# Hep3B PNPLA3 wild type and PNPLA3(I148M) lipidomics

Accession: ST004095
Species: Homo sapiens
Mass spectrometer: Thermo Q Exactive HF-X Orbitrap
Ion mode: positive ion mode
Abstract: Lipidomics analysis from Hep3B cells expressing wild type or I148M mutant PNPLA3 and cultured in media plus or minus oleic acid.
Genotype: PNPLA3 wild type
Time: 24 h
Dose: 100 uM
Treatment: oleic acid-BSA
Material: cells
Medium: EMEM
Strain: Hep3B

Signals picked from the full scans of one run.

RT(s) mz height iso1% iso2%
917 341.305 1.1e7 23 3
917 645.544 8.7e6 44 15
918 667.527 1.9e7 40 -
921 773.653 1.9e7 49 14
931 620.598 9.5e6 44 11
931 602.587 8.9e6 42 10
931 642.579 8.7e6 45 10
936 906.259 1.3e7 85 81
936 576.571 8.4e6 44 -
937 799.669 2.3e7 51 -
940 668.595 2.5e7 44 11
941 646.613 5.4e7 50 12
941 628.603 4.6e7 46 12
943 810.682 2.4e7 51 16
944 813.684 7.1e8 53 15
946 835.666 5.9e7 52 15
946 813.754 8.6e6 46 -
951 774.601 3.0e7 50 13
951 800.616 2.2e7 50 -
954 620.597 2.3e7 46 11
954 602.587 2.2e7 39 12
954 642.579 1.2e7 43 11
954 784.666 1.6e7 60 14
957 816.648 3.6e7 51 14
958 842.663 2.9e7 56 18
958 850.631 1.4e7 61 23
960 787.669 2.0e8 51 14
960 809.651 1.8e7 56 16
969 634.613 1.3e7 40 10
969 656.595 1.3e7 55 13
969 616.603 1.1e7 43 10
970 824.616 1.6e7 54 19
979 815.696 3.7e7 41 10
987 646.546 8.2e6 - -
988 1136.803 3.6e7 68 26
988 1294.112 9.0e6 90 44
989 666.603 1.1e8 47 11
989 671.558 3.6e7 44 10
989 367.321 2.7e7 27 4
989 631.566 2.4e7 48 11
989 339.289 2.3e7 23 2
989 687.532 1.4e7 45 16
989 1320.128 1.2e7 91 50
990 827.700 1.2e7 51 16
993 341.305 1.2e7 25 4
993 634.613 1.1e7 49 17
993 616.603 9.4e6 45 14
994 640.588 3.1e7 43 11
994 645.543 2.1e7 44 11
994 605.550 1.0e7 43 11
994 1268.097 8.4e6 83 38
1002 648.629 1.6e8 45 11
1002 630.618 1.1e8 46 17
1002 1318.233 1.1e7 91 40
1003 670.611 5.2e7 47 11
1003 692.666 1.6e7 47 11
1004 801.685 6.3e7 52 15
1006 967.880 1.5e7 68 27
1012 606.618 1.2e7 42 10
1013 622.613 3.0e7 44 11
1013 604.603 2.7e7 44 -
1013 644.595 2.1e7 46 11
1024 812.698 2.1e7 56 -
1027 648.629 4.8e7 46 12
1027 630.618 3.8e7 47 12
1027 670.611 2.9e7 49 12
1027 841.716 2.1e7 55 17
1036 870.694 1.1e7 52 -
1038 852.647 9.0e6 65 21
1040 815.700 2.0e8 53 16
1040 837.682 1.5e7 54 15
1040 967.880 3.0e7 71 24
1045 618.618 1.3e7 42 26
1046 636.629 1.5e7 48 12
1046 658.611 1.2e7 43 11
1049 1266.131 1.1e7 86 38
1050 694.634 1.0e7 45 12
1074 650.644 9.5e7 48 12
1074 632.634 8.2e7 45 23
1074 672.626 3.7e7 48 12
1074 694.682 9.0e6 50 12
1092 812.655 1.4e7 56 16
1099 1414.975 9.9e6 91 43
1102 722.666 1.2e7 51 15
1103 738.661 8.4e6 51 16
1106 1440.990 1.2e7 87 42
1107 764.676 1.2e7 - -
1111 882.733 5.9e7 64 22
1112 1467.006 9.2e6 86 39
1115 892.794 8.7e6 70 -
1122 890.780 1.1e7 75 -
1122 864.764 8.8e6 66 -
1124 1416.990 2.1e7 85 41
1124 790.692 1.2e7 55 -
1125 840.707 9.4e6 59 -
1127 866.723 1.8e7 64 -
1127 383.330 1.3e7 25 -
1129 1443.005 3.3e7 91 42
1131 892.739 2.4e7 65 -
1135 1469.021 2.1e7 92 43
1136 918.755 9.2e6 82 32
1139 842.723 3.6e7 65 -
1139 816.707 2.5e7 58 -
1144 771.647 1.5e7 55 19
1145 521.456 1.1e7 38 -
1146 792.707 2.2e8 61 18
1146 766.692 1.6e8 53 15
1146 740.676 3.7e7 53 12
1146 797.662 2.1e7 53 14
1146 944.770 1.2e7 62 -
1146 994.785 9.6e6 76 32
1147 918.811 1.1e7 63 -
1147 1419.005 1.6e7 80 35
1151 1445.021 4.1e7 89 43
1151 823.678 1.3e7 - -
1152 868.738 7.6e7 62 -
1153 842.723 2.7e7 59 -
1154 894.754 9.9e7 66 23
1155 818.723 1.8e8 58 18
1156 1471.036 3.5e7 89 41
1158 880.717 1.5e8 67 21
1158 863.690 5.5e7 63 20
1158 907.727 1.7e7 63 30
1158 885.672 9.5e6 65 25
1159 970.785 2.9e7 78 27
1159 918.811 1.5e7 69 19
1160 944.770 1.6e7 65 -
1160 996.801 1.3e7 74 32
1160 892.796 1.0e7 63 21
1161 849.694 1.2e7 59 19
1162 844.738 1.3e8 61 -
1163 806.723 5.7e7 58 18
1164 894.754 1.8e8 63 -
1164 780.707 4.5e7 53 18
1164 899.710 1.1e7 63 -
1165 868.738 5.4e7 59 -
1167 920.770 3.6e8 67 23
1167 925.725 2.1e7 66 22
1167 941.699 9.4e6 62 23
1169 908.770 1.1e7 68 25
1170 946.785 6.7e7 72 29
1170 882.754 1.2e7 62 -
1171 832.738 4.7e7 59 18
1172 858.754 2.0e7 68 25
1173 972.801 2.0e7 74 32
1174 1447.036 2.2e7 91 44
1174 702.622 1.9e7 - -
1175 681.650 1.4e7 - -
1176 875.709 1.6e7 59 24
1176 870.754 2.6e8 64 21
1176 1473.052 2.3e7 89 48
1176 901.725 1.5e7 66 25
1177 896.770 3.3e8 65 22
1177 685.624 1.7e7 - -
1179 922.785 1.7e8 - -
1179 825.694 2.2e7 62 15
1179 925.794 1.1e7 - -
1180 934.784 8.7e6 63 -
1182 820.738 1.1e9 58 18
1182 794.723 8.5e8 53 16
1182 521.456 5.6e7 39 -
1182 549.487 5.3e7 39 9
1182 1597.427 4.9e7 106 62
1182 1623.443 4.8e7 110 70
1182 799.677 1.3e7 48 15
1182 909.773 8.8e6 - -
1183 495.440 2.9e7 38 9
1183 1571.411 2.5e7 111 60
1184 768.707 1.3e8 54 16
1184 523.472 1.7e7 39 -
1184 575.503 5.1e7 45 -
1184 547.471 3.4e7 40 -
1184 1649.459 3.3e7 120 63
1185 846.754 1.0e9 60 19
1186 852.712 1.1e7 - -
1187 922.785 3.1e8 69 24
1187 601.518 1.1e7 39 -
1188 896.769 2.9e8 63 -
1188 1701.488 1.6e7 99 55
1188 1725.490 8.6e6 107 109
1189 872.769 4.9e8 64 22
1189 1675.474 2.2e7 115 -
1189 603.534 1.6e7 44 12
1189 573.487 1.0e7 40 -
1190 870.754 5.1e7 55 -
1190 851.709 1.8e7 - -
1190 1024.832 1.1e7 79 29
1191 577.518 2.2e7 52 8
1192 998.816 9.8e6 75 -
1193 782.722 9.8e6 - -
1194 910.785 3.1e7 67 25
1194 884.769 2.7e7 63 -
1194 877.724 1.4e7 57 23
1194 914.777 8.6e6 72 -
1195 903.740 9.9e6 68 -
1196 936.800 1.9e7 68 25
1196 972.800 1.0e7 86 -
1197 975.817 1.7e7 - -
1198 948.800 7.6e8 68 25
1198 953.756 1.4e7 61 -
1198 535.471 9.7e6 40 -
1199 922.785 6.3e8 64 -
1199 834.754 3.2e8 59 18
1199 808.738 1.9e8 55 18
1199 701.619 4.2e7 - -
1199 927.741 9.9e6 67 -
1200 860.769 2.9e8 61 19
1200 563.503 8.8e6 44 -
1201 896.769 1.2e8 64 -
1201 782.722 3.1e7 54 19
1202 1000.832 2.4e7 73 28
1202 839.709 8.2e6 59 22
1202 974.816 2.2e7 - -
1202 1026.847 8.6e6 67 33
1203 886.785 1.1e8 61 23
1207 955.771 1.0e7 62 24
1208 929.756 2.4e7 65 24
1208 980.825 8.9e6 64 21
1208 945.730 8.3e6 66 35
1209 924.801 1.2e9 66 23
1209 950.816 4.8e8 68 25
1209 1831.568 1.9e7 133 86
1209 1805.554 1.3e7 142 -
1209 903.740 1.3e7 57 -
1209 625.518 9.8e6 51 -
1209 1857.586 8.3e6 134 84
1210 898.785 7.3e8 64 21
1210 976.831 4.0e7 74 35
1210 912.800 1.7e7 61 23
1210 1755.537 2.2e7 123 78
1210 1781.552 1.9e7 113 67
1210 1729.522 1.2e7 128 -
1211 880.742 9.2e6 41 -
1212 829.797 1.8e8 56 17
1212 570.546 1.4e7 37 -
1213 1660.535 2.5e7 119 71
1213 1686.554 1.5e7 122 97
1213 828.789 1.0e7 - -
1214 848.769 2.0e9 59 19
1214 874.785 2.0e9 63 20
1214 1705.521 1.5e8 122 78
1214 549.487 1.1e8 43 -
1214 603.534 7.5e7 44 10
1214 1635.520 8.6e6 - -
1215 1679.506 1.6e8 124 76
1215 1731.537 7.6e7 123 79
1216 822.754 8.3e8 57 17
1216 575.503 1.1e8 43 -
1216 1653.490 1.0e8 110 68
1216 523.471 4.1e7 40 9
1217 577.518 7.5e7 40 10
1217 1627.474 5.0e7 110 57
1217 848.865 1.4e7 - -
1217 1601.460 1.3e7 122 70
1218 796.738 2.0e8 54 14
1218 551.503 2.2e7 34 -
1218 852.783 1.3e7 - -
1218 853.725 1.3e7 58 -
1219 900.801 8.6e8 66 22
1219 950.816 6.2e7 69 -
1219 601.518 3.9e7 45 -
1219 1757.553 3.4e7 115 79
1221 924.801 7.1e7 68 -
1221 879.741 1.6e7 - -
1221 964.832 1.2e7 71 30
1223 938.816 2.5e7 67 25
1223 898.784 1.8e7 69 -
1223 1783.568 1.4e7 120 70
1224 926.816 5.4e8 66 24
1225 810.754 2.5e7 62 17
1225 685.623 1.7e7 - -
1225 905.757 1.2e7 66 20
1225 931.772 1.0e7 56 22
1225 627.534 9.6e6 51 -
1225 1809.585 9.0e6 114 77
1226 912.800 2.8e7 73 -
1226 681.649 1.3e7 - -
1227 893.756 1.5e7 55 20
1227 1771.567 1.1e7 136 87
1228 888.801 9.4e8 65 21
1228 976.832 7.0e7 65 -
1228 1760.571 2.5e7 62 23
1228 1745.553 1.2e7 115 94
1228 1733.553 4.2e7 116 77
1228 589.518 3.8e7 46 -
1229 862.785 1.3e9 60 19
1229 1707.537 4.5e7 110 73
1229 867.740 1.9e7 61 26
1230 563.503 4.7e7 42 8
1230 1681.522 2.9e7 115 70
1230 1797.585 9.5e6 98 70
1231 836.770 6.5e8 59 18
1231 950.816 8.8e7 70 -
1231 537.487 1.4e7 38 -
1231 1655.506 1.2e7 115 76
1231 841.725 1.2e7 62 -
1233 810.754 1.2e8 53 18
1233 914.816 7.9e7 69 23
1233 924.800 3.7e7 69 -
1233 686.627 8.2e6 28 -
1234 702.621 1.8e7 - -
1234 1002.848 1.4e7 94 -
1235 978.848 1.1e9 71 26
1235 1005.861 2.0e7 62 28
1235 983.803 1.9e7 58 23
1235 1939.662 1.2e7 130 99
1236 1913.648 1.3e7 162 108
1236 679.566 8.9e6 63 -
1237 952.832 9.0e8 68 24
1237 957.787 1.7e7 82 29
1237 1887.631 1.1e7 115 74
1237 983.875 1.0e7 60 -
1238 850.785 1.1e8 59 -
1238 940.832 3.9e7 66 27
1238 1004.863 1.5e7 - -
1238 1837.616 1.1e7 126 68
1239 907.771 2.5e7 61 26
1240 1812.602 2.3e7 50 -
1240 1811.600 1.3e7 - -
1241 902.816 3.6e9 64 22
1241 1787.599 3.3e8 123 80
1241 603.534 2.2e8 45 11
1241 910.797 1.1e7 - -
1242 894.935 8.5e6 - -
1243 1761.584 3.4e8 128 81
1245 876.801 2.5e9 61 20
1245 1735.568 3.4e8 114 69
1245 1709.553 2.4e8 119 72
1245 577.518 1.8e8 42 9
1247 1683.537 1.5e8 113 72
1247 850.785 1.8e9 60 18
1247 1657.522 8.0e7 104 61
1248 551.503 9.2e7 42 8
1248 1631.506 2.3e7 117 67
1248 978.847 8.6e6 72 -
1249 824.770 7.3e8 57 17
1249 855.741 1.2e7 50 -
1249 549.487 9.3e6 37 -
1249 829.724 8.9e6 62 -
1250 928.832 3.4e8 65 23
1250 952.832 1.6e7 52 -
1250 1723.568 8.9e6 103 74
1251 966.848 1.3e7 64 24
1251 907.771 1.2e7 62 24
1251 1749.584 1.0e7 114 82
1251 1775.600 8.7e6 123 72
1253 888.801 1.2e7 50 -
1253 565.518 8.4e6 - -
1254 980.863 3.6e8 74 26
1255 954.848 2.2e8 68 26
1255 838.785 5.2e7 54 15
1255 940.831 1.1e7 78 -
1255 916.832 7.1e8 66 22
1255 617.549 1.9e7 49 13
1255 921.787 1.4e7 68 20
1255 1004.863 1.3e7 80 -
1255 369.351 1.0e7 31 -
1255 1815.629 1.0e7 103 80
1255 944.852 9.4e6 - -
1255 1853.646 8.4e6 100 68
1256 1789.614 2.1e7 114 80
1257 890.816 1.3e9 62 21
1258 591.534 5.0e7 45 10
1258 1763.600 3.5e7 137 80
1258 942.847 2.8e7 66 -
1258 895.772 2.2e7 65 23
1258 978.847 1.0e7 52 -
1258 946.840 8.9e6 57 29
1259 1737.585 3.1e7 117 75
1260 864.801 7.8e8 60 19
1260 1711.569 1.9e7 125 81
1261 869.756 2.1e7 56 22
1261 565.518 2.0e7 38 8
1262 838.785 2.1e8 58 18
1262 1006.879 1.9e8 74 28
1263 843.740 8.2e6 66 -
1263 980.863 2.4e8 70 27
1263 968.863 1.9e7 72 28
1263 1032.894 1.4e7 86 45
1263 985.819 9.8e6 72 -
1266 935.803 2.9e7 64 28
1266 986.872 1.0e7 83 -
1266 951.776 9.0e6 61 -
1267 958.866 2.3e7 33 -
1268 930.848 2.8e9 64 22
1268 1843.663 1.8e8 132 92
1268 631.565 9.5e7 43 11
1268 603.534 5.3e7 41 -
1268 922.597 8.7e6 - -
1268 204.959 8.3e6 - -
1270 1817.647 1.8e8 124 84
1270 957.864 3.8e7 - -
1270 1791.631 2.0e8 127 84
1270 909.788 1.6e7 69 28
1271 904.832 2.7e9 64 21
1272 1765.616 1.4e8 123 74
1272 605.550 9.9e7 42 10
1274 878.817 2.1e9 61 20
1274 1739.600 1.1e8 129 81
1274 577.518 5.3e7 41 -
